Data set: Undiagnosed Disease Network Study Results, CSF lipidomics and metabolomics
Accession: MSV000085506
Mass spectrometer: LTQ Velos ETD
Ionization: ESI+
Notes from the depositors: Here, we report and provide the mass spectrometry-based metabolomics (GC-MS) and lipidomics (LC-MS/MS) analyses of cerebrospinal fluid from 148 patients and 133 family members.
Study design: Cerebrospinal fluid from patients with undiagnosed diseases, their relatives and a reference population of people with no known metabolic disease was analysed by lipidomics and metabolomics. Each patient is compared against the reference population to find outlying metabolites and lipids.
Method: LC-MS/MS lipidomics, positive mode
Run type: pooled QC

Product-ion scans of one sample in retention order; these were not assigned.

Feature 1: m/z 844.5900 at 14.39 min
439.1377:299 620.1888:266 626.2305:239 758.7960:999 760.1014:640 763.2864:287 770.4022:279 781.9550:229 784.6177:367 786.7106:454 788.5288:295 791.3019:227 796.0977:226 798.8589:285 800.2687:273 826.2775:516 827.4527:260 834.3634:226

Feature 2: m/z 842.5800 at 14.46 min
267.1313:285 607.3152:268 631.4310:315 661.4718:254 726.5458:269 754.6191:308 757.0882:334 758.1555:249 779.6808:342 782.2714:681 782.9643:426 783.7236:405 784.6922:319 798.9709:388 807.2939:245 810.8723:290 824.6451:999 825.6132:497

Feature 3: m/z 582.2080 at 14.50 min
237.0334:315 263.1727:16 282.1961:20 311.0558:56 371.1057:95 372.1863:16 385.1297:13 497.0588:21 521.3743:12 522.1586:25 523.2643:23 525.2140:15 526.3459:19 531.4538:13 533.0974:999 563.4308:26 564.4217:33 565.5166:42

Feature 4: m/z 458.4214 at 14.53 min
156.1323:71 174.1563:608 325.3111:999 325.9679:33 440.4141:147 441.2951:77

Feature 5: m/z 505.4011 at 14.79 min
283.1465:60 291.2278:59 354.8776:71 385.2221:56 387.0966:96 413.1490:58 420.9841:92 443.2387:92 445.0312:251 446.0790:95 447.2727:247 461.0603:105 469.2892:116 473.4240:66 487.2567:506 488.2552:536 496.7747:999 497.4594:255

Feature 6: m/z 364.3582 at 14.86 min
123.0588:51 170.2183:55 196.0972:60 198.2301:60 203.2047:54 237.1788:52 238.1410:49 240.2592:57 254.2971:126 268.3153:89 277.1601:63 280.2688:54 304.2619:52 305.1996:65 329.2697:234 346.2068:172 347.3043:999 348.2722:50

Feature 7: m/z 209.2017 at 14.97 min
113.0621:45 121.0369:27 124.1449:65 135.1651:71 139.0881:202 149.0101:453 151.1426:154 163.1815:39 165.1915:22 167.1670:375 177.2155:35 182.2037:415 191.0794:999 192.1241:134 206.2412:13

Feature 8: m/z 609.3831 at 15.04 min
184.1041:174 363.2625:189 419.2174:423 459.2780:204 475.1807:422 477.2915:221 479.3296:172 521.2411:255 523.5425:223 548.6995:501 549.3441:701 550.4467:180 551.2639:496 553.4547:355 573.2980:207 590.5225:258 591.3824:999 592.4365:305

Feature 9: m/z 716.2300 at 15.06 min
149.0452:74 207.0334:24 221.0851:28 223.0644:127 225.0443:53 237.0800:472 266.9998:61 281.0520:202 285.0103:100 297.0829:32 299.0626:110 311.0970:24 341.0189:369 355.0709:999 359.0296:239 371.1027:120 415.0352:20 429.0902:287

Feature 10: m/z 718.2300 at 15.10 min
149.0458:102 223.0647:170 237.0804:699 238.0805:172 239.0775:162 281.0511:253 341.0198:233 342.0216:206 343.0177:266 355.0713:927 356.0713:460 357.0690:999 359.0295:185 360.0270:108 361.0263:220 429.0901:131 430.0930:99 431.0874:311

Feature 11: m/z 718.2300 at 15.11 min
355.0922:54 357.1251:60 371.1422:67 372.1062:54 373.1626:107 429.0900:126 430.0777:137 431.0488:318 445.0981:102 446.0941:91 447.1016:253 521.2062:46 653.1028:114 667.4667:49 669.0497:999 682.5229:64 683.3001:351 700.6599:46

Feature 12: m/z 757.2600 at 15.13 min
528.3690:456 607.2838:257 669.1121:265 671.9697:851 672.9435:585 675.3040:345 683.3942:395 693.4036:326 696.6326:469 697.3345:876 698.2325:333 699.2201:820 713.0616:323 714.6298:324 721.6797:294 727.1576:345 738.9746:999 739.7978:660

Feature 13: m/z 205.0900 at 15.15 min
123.0386:22 130.9877:38 135.0954:176 137.1163:21 143.1687:29 145.0948:180 147.1230:67 149.0797:999 159.1601:179 161.1360:150 162.1896:14 163.0410:69 163.9500:120 177.2225:164 179.0060:21 187.1215:311 187.7744:15 201.1804:24

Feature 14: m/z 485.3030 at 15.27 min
239.1154:173 253.2208:176 353.2152:207 355.2253:192 359.2478:167 383.3614:151 397.2793:287 401.0295:209 411.2491:153 425.1650:734 426.0702:169 427.2611:330 439.2959:170 440.9231:158 466.4927:164 467.3084:999 468.3593:319 476.9143:244

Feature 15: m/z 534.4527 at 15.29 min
446.3066:57 447.3783:62 449.1338:155 453.3179:62 473.0910:55 474.1826:106 475.0878:231 476.1635:121 477.2145:148 489.4554:76 498.5736:68 499.2828:100 506.5983:72 516.3182:430 517.3422:491 525.9355:66 528.4951:88 534.4567:999

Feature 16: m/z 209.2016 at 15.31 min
100.1079:87 111.1205:21 113.0884:27 123.0794:28 124.1643:42 125.1424:22 135.0570:24 137.1825:33 139.1649:170 147.1778:18 149.1622:391 151.0947:72 161.1079:16 163.1100:75 165.1309:33 167.1579:326 167.8000:18 191.1192:999

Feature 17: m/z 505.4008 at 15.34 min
221.2831:83 247.2492:82 252.9266:85 277.2974:82 282.9985:101 303.0301:83 321.1250:84 347.1890:94 405.4284:110 427.3336:104 445.3000:280 447.2342:254 469.2058:157 470.3253:261 475.0969:86 487.4296:558 488.3154:631 497.1406:999

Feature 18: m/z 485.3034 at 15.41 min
251.2271:27 295.2776:33 339.1589:30 353.3081:68 355.2161:40 359.2597:33 397.3044:34 400.1653:32 401.1068:29 425.2712:115 426.1992:32 427.1673:98 441.0443:33 467.3270:164 468.3358:49 476.1040:42 477.0985:29 485.2988:999

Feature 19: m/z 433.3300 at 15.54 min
85.1098:400 99.0904:240 127.1267:581 141.1326:639 149.0058:269 275.1204:999 289.1046:888 293.1904:220 307.2415:214 320.9689:64 323.0071:65 351.1581:32 372.9900:71 375.1081:42 397.3885:48 415.2471:221 416.2901:187 425.0287:27

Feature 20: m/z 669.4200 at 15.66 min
383.1556:89 395.3171:75 425.3431:115 437.1004:75 453.1653:160 524.6085:84 539.3141:144 549.5522:86 575.5206:70 584.1677:119 595.3879:97 609.2975:190 611.4250:999 613.3297:87 625.3566:111 633.3033:85 651.4091:553 652.4958:69

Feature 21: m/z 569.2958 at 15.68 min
345.0435:12 401.1077:181 457.1706:999 513.2333:147

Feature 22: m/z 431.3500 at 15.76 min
163.1318:87 164.1490:69 165.1132:487 166.0918:328 167.0638:999 191.1212:69 193.0570:88 205.1671:96 206.1161:69 207.0839:251 219.0644:60 221.0724:140 235.1291:72 291.2445:67 402.3817:108 403.3582:339 412.4797:140 413.3608:709

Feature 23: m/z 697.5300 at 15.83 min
146.9822:96 474.4678:15 492.4789:28 514.4608:999 638.4530:946 697.5269:154

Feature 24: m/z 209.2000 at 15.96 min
83.1098:15 111.1382:32 123.0116:29 124.1228:77 127.1364:18 135.1206:25 137.1737:30 138.1742:19 139.0840:284 149.0372:473 151.1151:160 153.1692:123 163.0135:119 167.0622:377 173.0416:38 177.2212:52 182.1920:406 191.0856:999

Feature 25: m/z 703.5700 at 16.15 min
184.0202:999 185.0091:270 186.0318:88 684.6276:56 685.5462:105 686.5522:12

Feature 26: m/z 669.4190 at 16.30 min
253.0999:24 395.2010:31 397.0584:24 398.2514:21 441.2785:22 545.5704:31 567.3426:28 569.7508:29 571.3942:45 584.3921:25 609.5201:58 611.3094:999 613.2347:30 633.4509:38 639.2626:22 642.9083:34 651.1607:24 652.5469:35

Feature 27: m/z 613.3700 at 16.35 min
443.1789:18 444.1821:75 445.1846:92 499.2408:47 500.2444:440 501.2477:999 556.3075:63 557.3100:253 613.3738:24

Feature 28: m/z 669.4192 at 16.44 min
311.2263:86 321.3167:120 387.1936:68 437.2569:129 465.2722:98 539.2970:102 544.5502:98 545.5596:99 553.2300:90 606.4944:83 609.1702:158 611.3929:999 635.2806:77 648.0356:86 651.3464:126 652.6917:113 660.6573:139 661.5158:97

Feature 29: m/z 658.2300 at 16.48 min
163.0610:64 165.0572:10 237.0802:999 238.0808:300 239.0768:400 281.0508:11 311.0991:54 312.0993:21 313.0965:44

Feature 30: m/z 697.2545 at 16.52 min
349.1691:172 423.1876:151 481.3514:151 567.3732:218 599.5727:188 612.0593:373 615.6265:232 623.4840:185 637.3754:581 638.4894:694 639.4374:438 653.2383:310 661.6254:334 667.6227:253 678.7530:252 679.4481:999 680.4728:625 688.3173:173
